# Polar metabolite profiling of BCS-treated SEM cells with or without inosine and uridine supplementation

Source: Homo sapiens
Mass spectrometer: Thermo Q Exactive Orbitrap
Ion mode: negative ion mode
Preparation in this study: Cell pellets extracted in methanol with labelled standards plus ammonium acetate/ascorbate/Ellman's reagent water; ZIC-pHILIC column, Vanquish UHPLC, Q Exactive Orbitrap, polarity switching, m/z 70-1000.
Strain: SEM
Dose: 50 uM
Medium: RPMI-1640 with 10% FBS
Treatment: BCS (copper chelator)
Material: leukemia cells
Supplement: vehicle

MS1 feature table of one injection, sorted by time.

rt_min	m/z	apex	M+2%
1.86	793.547	4.6e5	-
1.86	284.260	4.1e5	-
1.88	297.153	1.4e6	-
1.88	309.174	1.1e6	-
1.88	767.546	9.8e5	-
1.88	722.516	8.1e5	-
1.88	269.248	7.1e5	-
1.88	747.520	6.3e5	-
1.88	275.168	6.2e5	-
1.88	335.190	6.2e5	-
1.88	122.992	5.8e5	-
1.88	182.029	4.8e5	-
1.88	268.983	4.7e5	-
1.88	367.216	4.4e5	-
1.88	416.947	4.0e5	-
1.88	153.990	2.9e5	-
1.90	422.764	1.1e6	-
1.90	241.218	1.0e6	-
1.90	842.560	7.0e5	-
1.90	717.185	4.4e5	-
1.90	864.572	4.4e5	-
1.90	94.335	4.4e5	-
1.92	883.539	1.7e6	-
1.92	689.154	1.4e6	-
1.92	735.175	1.1e6	-
1.92	426.987	8.3e5	-
1.92	309.985	8.3e5	-
1.92	870.591	7.6e5	-
1.92	154.997	7.4e5	-
1.92	129.021	6.3e5	-
1.92	838.565	5.9e5	-
1.92	269.131	4.1e5	-
1.92	94.995	3.5e5	-
1.94	378.807	9.4e5	-
1.94	847.595	9.3e5	-
1.94	834.532	8.7e5	-
1.94	810.532	7.1e5	-
1.94	861.555	7.1e5	-
1.94	253.217	6.5e5	-
1.94	340.203	6.2e5	-
